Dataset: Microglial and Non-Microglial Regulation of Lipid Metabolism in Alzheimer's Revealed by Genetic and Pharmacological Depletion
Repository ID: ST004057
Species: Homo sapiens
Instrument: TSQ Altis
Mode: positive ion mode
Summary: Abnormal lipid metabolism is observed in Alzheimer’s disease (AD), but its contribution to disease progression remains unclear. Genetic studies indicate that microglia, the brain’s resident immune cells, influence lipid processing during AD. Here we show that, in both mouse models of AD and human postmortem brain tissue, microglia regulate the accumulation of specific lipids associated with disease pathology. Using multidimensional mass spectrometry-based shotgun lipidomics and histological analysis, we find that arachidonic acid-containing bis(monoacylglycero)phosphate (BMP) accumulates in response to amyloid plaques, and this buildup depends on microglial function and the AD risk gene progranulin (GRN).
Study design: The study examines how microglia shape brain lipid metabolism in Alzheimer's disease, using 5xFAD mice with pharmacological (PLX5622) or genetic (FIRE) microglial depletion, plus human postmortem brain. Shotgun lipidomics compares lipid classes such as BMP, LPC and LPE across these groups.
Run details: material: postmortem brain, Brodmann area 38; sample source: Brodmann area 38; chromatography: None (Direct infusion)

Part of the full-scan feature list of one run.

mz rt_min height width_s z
500.4 0.03 3.4e5 4 -
685.4 0.13 7.5e5 38 -
629.8 0.13 2.7e5 8 -
696.5 0.17 2.8e6 4 1
701.5 0.17 1.3e6 4 -
699.5 0.17 7.5e5 4 -
691.3 0.17 7.4e5 6 -
690.4 0.17 6.9e5 4 -
709.2 0.17 5.2e5 7 -
727.7 0.17 3.9e5 8 -
639.9 0.17 2.7e5 10 -
822.6 0.20 8.1e5 4 -
825.7 0.20 5.9e5 4 -
824.3 0.20 5.0e5 13 -
659.7 0.20 3.8e5 23 -
673.5 0.22 9.9e5 5 -
676.7 0.22 4.6e5 4 -
730.0 0.22 3.6e5 10 -
666.0 0.22 2.9e5 19 -
667.4 0.23 7.5e5 8 -
666.8 0.23 5.1e5 11 -
638.9 0.25 7.1e5 6 -
647.5 0.25 6.2e5 19 -
640.7 0.25 4.9e5 6 -
651.3 0.25 4.4e5 7 -
906.6 0.25 4.0e5 288 -
903.6 0.25 3.3e5 7 -
970.3 0.25 2.9e5 10 -
886.6 0.25 2.7e5 9 -
685.1 0.27 6.0e5 16 -
652.4 0.27 5.9e5 8 -
620.9 0.27 3.0e5 13 -
717.5 0.28 3.6e5 27 -
970.7 0.28 3.2e5 14 -
863.4 0.28 2.9e5 16 -
745.2 0.30 4.7e5 30 -
623.5 0.30 4.1e5 12 -
880.5 0.30 3.1e5 34 -
934.7 0.32 4.6e5 9 -
603.6 0.32 3.3e5 37 -
829.3 0.32 3.0e5 19 -
822.4 0.32 2.9e5 7 -
579.7 0.32 2.7e5 12 -
883.2 0.32 2.7e5 24 -
679.0 0.33 5.7e5 8 -
630.2 0.33 3.9e5 22 -
633.0 0.33 3.0e5 26 -
705.9 0.33 3.0e5 22 -
886.0 0.33 2.8e5 15 -
933.6 0.33 2.7e5 299 -
941.8 0.33 2.7e5 24 -
988.9 0.33 2.7e5 31 -
955.7 0.35 4.2e5 10 -
883.8 0.35 3.8e5 6 -
838.3 0.35 3.8e5 11 -
887.3 0.35 3.1e5 13 -
728.2 0.37 7.0e5 6 -
609.4 0.37 3.6e5 16 -
663.3 0.37 3.5e5 34 -
625.5 0.37 3.2e5 10 -
642.9 0.37 2.8e5 15 -
980.7 0.40 5.4e5 5 -
777.9 0.40 4.6e5 8 -
568.0 0.40 4.6e5 7 1
821.7 0.42 7.3e5 11 -
632.5 0.42 6.2e5 33 -
673.7 0.42 3.7e5 15 -
824.7 0.42 3.5e5 22 -
699.0 0.42 3.4e5 23 -
840.1 0.42 3.3e5 5 -
535.5 0.42 3.0e5 6 -
887.8 0.42 2.9e5 4 -
541.0 0.43 3.5e5 17 -
927.4 0.43 3.5e5 38 -
687.2 0.43 3.0e5 21 -
984.3 0.43 2.9e5 30 -
674.6 0.45 4.6e5 10 -
692.0 0.45 4.3e5 22 -
716.6 0.45 3.3e5 25 -
925.6 0.45 3.3e5 26 -
852.0 0.45 3.1e5 7 -
643.5 0.45 2.9e5 19 -
962.3 0.45 2.7e5 30 -
711.4 0.47 1.1e6 10 -
710.6 0.47 8.2e5 14 -
845.7 0.47 7.7e5 4 -
592.2 0.47 3.1e5 49 -
536.9 0.47 3.0e5 10 -
970.3 0.47 2.8e5 20 -
805.6 0.48 7.5e5 293 -
750.5 0.48 5.9e5 279 -
551.3 0.48 3.8e5 15 -
877.9 0.48 3.3e5 27 -
916.1 0.48 3.2e5 17 -
863.3 0.48 2.8e5 7 -
888.4 0.48 2.8e5 31 -
943.5 0.48 2.7e5 28 -
926.1 0.48 2.7e5 16 -
572.5 0.50 3.4e5 40 -
891.6 0.50 3.1e5 7 1
729.2 0.50 3.1e5 288 -
962.8 0.50 3.1e5 314 -
707.2 0.50 3.0e5 7 -
934.4 0.50 3.0e5 36 -
874.7 0.50 2.9e5 10 -
640.6 0.50 2.9e5 7 -
884.5 0.52 5.5e5 17 -
689.2 0.52 5.3e5 9 -
708.3 0.52 4.8e5 10 -
607.5 0.52 3.4e5 23 -
574.2 0.52 2.9e5 7 -
998.4 0.52 2.7e5 19 -
719.5 0.53 4.5e5 39 -
825.0 0.53 3.6e5 30 -
912.8 0.53 3.1e5 9 -
995.4 0.53 2.8e5 25 -
628.6 0.53 2.7e5 35 -
630.6 0.55 7.2e5 12 -
629.2 0.55 5.1e5 9 -
747.4 0.55 5.0e5 301 -
842.4 0.55 3.5e5 8 -
676.9 0.55 3.3e5 7 -
910.5 0.55 3.1e5 276 -
644.0 0.55 3.1e5 10 -
903.7 0.55 2.7e5 26 -
595.4 0.57 6.9e5 13 -
861.8 0.57 5.5e5 9 -
869.8 0.57 4.2e5 21 1
747.8 0.57 4.1e5 20 -
597.0 0.57 3.6e5 39 -
687.6 0.57 3.5e5 25 -
877.5 0.57 3.3e5 277 -
662.7 0.57 3.1e5 25 -
948.9 0.57 3.1e5 18 -
626.6 0.57 3.1e5 33 -
671.9 0.57 3.1e5 33 -
663.6 0.57 3.1e5 21 -
874.0 0.57 2.9e5 18 -
528.4 0.57 2.8e5 13 -
668.1 0.58 6.7e5 7 1
667.1 0.58 5.2e5 9 -
709.7 0.58 4.0e5 9 -
844.5 0.58 3.9e5 14 -
958.8 0.58 3.9e5 7 1
871.7 0.58 3.4e5 16 -
957.2 0.58 2.9e5 9 -
640.2 0.58 2.8e5 9 -
580.2 0.58 2.7e5 12 -
890.4 0.58 2.7e5 23 -
846.5 0.60 4.6e5 10 -
707.5 0.60 4.1e5 275 -
661.9 0.60 3.5e5 12 -
904.0 0.60 3.2e5 17 -
654.0 0.60 3.2e5 11 -
900.5 0.60 3.1e5 277 -
589.5 0.60 2.9e5 4 -
960.5 0.60 2.7e5 9 -
547.0 0.62 3.4e5 8 -
915.1 0.62 3.1e5 8 -
838.3 0.62 3.0e5 4 -
869.4 0.62 2.9e5 9 -
593.6 0.62 2.7e5 4 -
665.1 0.63 4.2e5 16 -
672.8 0.63 3.8e5 55 -
895.7 0.63 3.2e5 8 -
666.0 0.63 3.1e5 14 -
677.2 0.63 3.0e5 12 -
964.5 0.63 2.8e5 273 1
688.6 0.63 2.8e5 23 -
851.3 0.63 2.7e5 8 -
559.3 0.65 5.8e5 5 1
830.3 0.65 3.3e5 12 -
879.6 0.65 3.1e5 21 -
867.2 0.65 3.0e5 11 -
963.8 0.65 2.8e5 287 -
991.4 0.65 2.8e5 276 -
778.7 0.67 9.7e5 13 -
699.5 0.67 4.3e5 279 -
593.2 0.67 3.6e5 13 -
975.2 0.67 3.0e5 17 -
890.9 0.67 2.8e5 280 -
604.8 0.67 2.8e5 11 -
910.8 0.67 2.7e5 10 -
907.8 0.67 2.7e5 26 -
840.8 0.68 5.0e5 7 -
823.1 0.68 2.9e5 6 -
968.8 0.68 2.9e5 263 -
905.4 0.68 2.8e5 29 -
894.4 0.68 2.8e5 17 -
922.4 0.68 2.8e5 285 -
941.1 0.68 2.8e5 12 -
944.5 0.68 2.8e5 264 -
887.6 0.70 5.4e5 5 -
531.1 0.70 3.5e5 17 -
547.7 0.70 3.3e5 13 -
532.3 0.70 3.1e5 20 -
633.2 0.70 3.0e5 14 -
872.6 0.70 2.9e5 282 -
967.7 0.70 2.7e5 10 -
985.9 0.70 2.7e5 10 -
